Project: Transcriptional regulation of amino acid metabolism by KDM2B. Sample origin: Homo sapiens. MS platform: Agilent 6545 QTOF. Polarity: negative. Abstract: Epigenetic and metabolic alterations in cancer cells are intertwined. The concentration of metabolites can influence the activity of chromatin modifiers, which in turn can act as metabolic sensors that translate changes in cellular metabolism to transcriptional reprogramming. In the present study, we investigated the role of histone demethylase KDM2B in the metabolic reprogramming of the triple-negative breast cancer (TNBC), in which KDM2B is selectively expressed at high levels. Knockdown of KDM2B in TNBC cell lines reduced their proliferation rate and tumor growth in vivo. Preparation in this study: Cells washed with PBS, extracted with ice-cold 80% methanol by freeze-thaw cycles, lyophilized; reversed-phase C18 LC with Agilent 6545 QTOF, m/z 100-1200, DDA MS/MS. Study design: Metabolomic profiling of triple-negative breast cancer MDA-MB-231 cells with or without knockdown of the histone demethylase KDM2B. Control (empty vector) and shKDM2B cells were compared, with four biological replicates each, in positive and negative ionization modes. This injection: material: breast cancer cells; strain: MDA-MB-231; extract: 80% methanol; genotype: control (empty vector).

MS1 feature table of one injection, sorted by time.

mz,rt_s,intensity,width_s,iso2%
264.0364,711,1.3e5,208,-
253.1082,711,9.9e4,7,-
311.0129,711,9.5e4,29,-
371.0141,712,1.7e5,84,-
221.0257,713,3.7e5,233,-
368.9992,713,2.4e5,139,-
278.9871,713,1.7e5,43,-
403.1969,713,1.0e5,15,-
271.1553,713,5.6e4,7,-
415.0213,714,2.0e5,144,-
264.1371,714,1.6e5,5,-
296.1482,714,9.5e4,5,-
374.0901,714,6.2e4,3,-
266.1343,714,5.6e4,4,-
358.9949,715,4.3e5,100,-
251.9378,715,1.2e5,351,-
413.0256,715,1.1e5,144,-
289.0079,715,1.1e5,64,-
293.0032,715,8.1e4,66,-
214.9933,715,6.8e4,10,-
213.1124,715,5.9e4,5,-
489.0384,715,5.7e4,51,-
252.9892,715,5.0e4,13,-
187.0965,715,4.9e4,4,-
418.2353,715,1.5e5,5,-
347.0131,715,8.4e4,30,-
317.0036,715,7.6e4,10,-
372.2289,716,8.1e4,4,-
587.7640,717,3.7e5,4,-
140.9926,717,2.0e5,458,-
367.0202,717,1.4e5,85,-
245.0015,717,1.3e5,48,-
451.0023,717,1.2e5,34,-
379.0404,717,8.7e4,12,-
392.0049,717,5.3e4,101,-
343.0033,718,3.0e5,21,-
417.0173,718,1.2e5,9,-
258.1711,718,9.5e4,5,-
501.0200,718,7.0e4,75,-
361.0107,719,2.4e5,43,-
215.1281,719,1.2e5,6,-
435.0272,719,1.1e5,17,-
315.0076,719,1.0e5,55,-
259.1547,719,9.7e4,6,-
503.2130,720,1.6e5,5,-
473.0263,720,5.7e4,74,-
326.9883,720,3.5e5,75,-
383.0145,720,2.0e5,190,-
293.1503,720,1.7e5,5,-
279.1267,720,1.5e5,5,-
271.0007,720,1.4e5,13,-
339.1566,720,1.4e5,5,-
255.0054,720,8.8e4,3,-
186.9977,720,6.6e4,10,-
329.1904,721,8.2e4,5,-
310.9950,721,7.6e4,16,-
193.0897,722,8.3e4,5,-
343.1583,722,5.8e4,6,-
257.9884,722,5.7e4,11,-
283.0011,723,1.4e5,94,-
526.1646,723,5.2e4,5,-
287.0125,724,1.6e5,119,-
417.0004,724,1.1e5,5,-
253.0099,724,5.9e4,18,-
205.9321,726,1.4e5,344,-
187.0964,727,5.0e4,6,-
284.9963,727,1.3e5,133,-
413.0058,727,8.2e4,3,-
259.1547,728,3.5e5,5,-
320.9979,728,2.1e5,108,-
295.0002,728,9.2e4,107,-
287.1502,729,2.8e5,5,-
224.9946,729,5.6e4,12,-
269.0856,730,2.4e5,6,-
139.9963,730,1.0e5,375,-
505.0327,730,5.2e4,54,-
275.0572,732,2.5e5,182,-
162.9814,732,1.1e5,22,-
249.1246,732,6.5e4,3,-
374.0134,732,5.7e4,73,-
389.0053,732,1.9e5,169,-
403.0010,732,1.3e5,6,-
489.0205,732,8.7e4,8,-
353.0047,734,2.1e5,143,-
344.9966,734,1.2e5,24,-
403.0203,735,1.4e5,11,-
241.1443,735,1.3e5,5,-
272.1864,735,1.0e5,5,-
299.0121,735,7.5e4,39,-
445.0314,735,1.2e5,116,-
466.9968,735,8.5e4,46,-
252.9895,735,4.8e4,11,-
401.0056,736,2.2e5,90,-
519.0094,736,6.0e4,58,-
193.0298,736,4.9e4,15,-
282.9823,737,2.5e5,11,-
328.9872,737,1.9e5,9,-
463.0217,737,1.4e5,120,-
411.0460,737,1.1e5,40,-
370.9599,737,4.0e5,4,-
237.0370,739,6.1e4,60,-
228.9894,739,5.2e4,4,-
407.0153,740,1.2e5,34,-
259.0489,740,7.5e4,11,-
279.1269,740,5.8e4,4,-
405.0170,740,4.4e5,122,-
273.1707,740,8.9e4,7,-
533.0254,740,5.3e4,58,-
356.9986,741,3.0e5,41,-
223.0195,741,9.6e4,29,-
413.0253,741,8.7e4,6,-
237.1106,741,5.6e4,5,-
271.1553,742,1.1e5,5,-
237.9584,742,6.4e4,279,-
242.9434,742,6.5e4,50,-
185.1175,742,5.4e4,6,-
459.0284,743,7.3e4,8,-
401.0875,744,4.5e5,3,-
268.9852,744,1.4e5,8,-
288.9914,744,1.2e5,14,-
449.0071,745,1.3e5,100,-
344.9788,745,1.8e5,5,-
371.0142,745,1.6e5,5,-
279.0061,745,9.5e4,93,-
313.0102,745,8.8e4,20,-
187.0966,745,4.7e4,17,-
335.0140,746,1.5e5,157,-
207.0459,746,4.9e4,43,-
280.9834,747,1.7e5,9,-
573.0209,747,4.9e4,32,-
238.0714,747,8.3e4,7,-
344.9964,748,1.4e5,6,-
274.0614,748,8.9e4,146,-
289.1055,748,8.1e4,4,-
523.0224,748,6.0e4,79,-
285.1711,748,5.3e4,19,-
193.0297,748,5.0e4,6,-
473.1934,749,3.0e5,11,7
401.0053,749,2.1e5,76,-
213.1492,749,1.4e5,5,-
403.0010,749,1.4e5,16,-
491.0165,749,6.1e4,9,-
287.1502,749,5.8e4,6,-
453.0161,751,2.4e5,7,-
329.0036,751,1.4e5,28,-
509.0445,751,7.7e4,69,-
276.1812,751,7.1e4,4,-
351.1561,752,1.3e5,5,-
103.9187,752,1.0e5,4,-
142.9894,752,6.5e4,214,-
517.0317,752,6.4e4,32,-
551.0168,752,5.4e4,56,-
240.9898,752,2.5e5,19,-
433.0118,752,2.4e5,163,-
269.1391,752,7.2e4,6,-
305.1511,752,6.5e4,3,-
186.9977,752,6.1e4,7,-
281.1426,753,9.7e4,6,-
318.0683,753,6.7e4,123,-
435.9583,753,6.4e4,5,-
259.0013,754,2.5e5,11,-
235.0411,754,1.4e5,138,-
297.1343,754,9.0e4,5,-
199.1333,754,8.3e4,6,-
249.9393,754,6.5e4,280,-
206.0497,754,5.7e4,34,-
360.9935,755,2.8e5,11,-
379.0008,755,2.3e5,75,-
371.0142,755,1.6e5,15,-
332.9978,755,1.5e5,70,-
425.0057,755,9.7e4,7,-
338.9880,755,2.3e5,12,-
346.9946,755,2.2e5,16,-
228.9895,755,6.3e4,7,-
489.0005,755,6.1e4,6,-
417.2132,756,1.6e5,5,-
370.9955,756,1.5e5,7,-
871.4934,756,1.1e5,4,41
229.1439,756,5.0e4,9,-
489.0383,757,6.4e4,24,-
367.1511,757,5.2e4,5,-
464.1856,758,4.7e4,4,-
385.0108,759,2.2e5,134,-
259.0490,759,8.7e4,14,-
491.0165,759,6.6e4,8,-
103.9187,760,9.8e4,7,-
299.0119,760,7.7e4,8,-
541.0498,760,7.3e4,39,-
311.1325,760,6.5e4,9,-
438.0267,760,5.5e4,95,-
512.2682,760,5.3e4,7,-
403.0202,760,1.6e5,17,-
406.9958,760,1.4e5,21,-
259.1548,760,8.0e4,6,-
406.0200,760,5.7e4,106,-
302.9869,761,8.8e4,6,-
393.0175,762,1.3e5,85,-
311.0125,762,6.7e4,6,-
413.0048,762,1.3e5,146,-
499.0028,762,1.1e5,67,-
